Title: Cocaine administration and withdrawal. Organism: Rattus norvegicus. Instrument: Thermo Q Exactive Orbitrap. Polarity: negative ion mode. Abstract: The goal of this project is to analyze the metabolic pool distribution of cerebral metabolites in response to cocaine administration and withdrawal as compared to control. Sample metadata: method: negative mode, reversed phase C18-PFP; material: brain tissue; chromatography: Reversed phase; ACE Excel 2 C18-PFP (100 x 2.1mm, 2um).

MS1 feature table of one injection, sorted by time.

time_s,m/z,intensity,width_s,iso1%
113,488.1,1.9e4,4,-
113,356.1,1.5e4,2,26
113,285.0,1.3e4,3,-
113,241.0,1.2e4,2,-
113,125.0,5.9e3,4,-
113,274.0,2.3e4,2,-
113,488.2,1.8e4,4,-
113,332.2,1.6e4,2,-
113,414.2,1.4e4,2,-
113,521.3,1.3e4,2,30
113,349.2,7.8e3,3,-
113,331.1,1.6e4,2,-
113,385.2,1.4e4,2,-
113,894.3,9.1e3,2,-
113,337.1,8.5e3,4,-
113,239.0,7.7e3,2,-
113,542.4,7.4e3,3,-
113,333.2,7.0e3,3,36
113,551.2,6.8e3,4,-
113,253.3,6.0e3,4,-
113,491.2,5.9e3,2,-
114,345.1,3.7e4,2,23
114,249.1,3.5e4,2,13
114,715.3,2.7e4,2,58
114,215.1,2.2e4,3,-
114,540.5,2.0e4,2,35
114,308.2,1.4e4,6,35
114,596.3,1.3e4,3,44
114,358.2,1.3e4,3,-
114,344.2,1.2e4,3,-
114,367.3,1.1e4,2,-
114,415.3,1.0e4,3,-
114,170.3,1.0e4,2,-
114,714.3,9.7e3,2,-
114,231.2,9.3e3,2,24
114,560.3,7.5e3,2,-
114,154.1,7.0e3,3,-
114,316.2,6.5e3,4,-
114,259.2,5.8e3,3,-
114,561.3,5.6e3,4,-
114,245.1,3.7e4,2,17
114,272.1,2.2e4,2,-
114,240.0,1.6e4,2,-
114,187.1,1.3e4,2,-
114,858.4,1.0e4,3,-
114,315.2,9.7e3,2,-
114,234.1,8.5e3,3,-
114,359.2,8.3e3,3,-
114,379.2,8.0e3,3,-
114,592.3,5.9e3,2,-
114,360.2,5.8e3,3,-
114,197.1,5.8e3,5,-
114,361.1,5.6e3,3,-
115,311.1,3.4e4,2,18
115,549.2,3.1e4,2,32
115,210.1,6.2e3,2,-
115,738.2,6.1e3,3,55
115,940.9,1.3e4,2,25
115,329.1,1.3e4,2,-
115,683.1,1.3e4,2,53
115,348.3,7.8e3,3,-
115,719.2,7.6e3,2,-
115,409.2,7.2e3,5,-
115,691.1,6.7e3,2,-
115,298.2,6.6e3,3,-
115,330.1,5.6e3,3,-
116,293.1,2.5e4,2,20
116,516.3,1.3e4,3,34
116,322.1,1.3e4,1,-
116,940.3,1.1e4,2,-
116,351.2,1.0e4,2,-
116,375.2,9.8e3,2,26
116,314.3,9.4e3,2,-
116,328.4,9.3e3,1,-
116,300.3,8.6e3,3,-
116,438.3,8.6e3,2,-
116,355.2,7.9e3,3,-
116,720.2,7.8e3,4,37
116,989.2,6.9e3,2,-
116,536.2,6.8e3,3,-
116,301.2,6.6e3,3,-
116,326.2,6.1e3,3,-
116,556.2,6.0e3,5,-
116,147.1,5.9e3,2,-
116,417.2,9.9e3,2,34
117,434.1,2.6e4,2,26
117,387.1,2.0e4,2,33
117,675.4,7.9e3,3,-
117,459.2,7.4e3,3,-
118,446.0,2.2e4,2,27
118,467.1,1.8e4,2,31
118,632.1,7.2e3,3,-
118,320.1,7.0e3,3,-
118,489.1,2.6e4,1,35
118,266.1,1.8e4,2,-
118,134.1,1.1e4,2,-
118,488.4,7.8e3,2,-
118,653.2,7.0e3,3,63
119,300.3,7.2e3,3,-
119,186.1,5.6e3,2,-
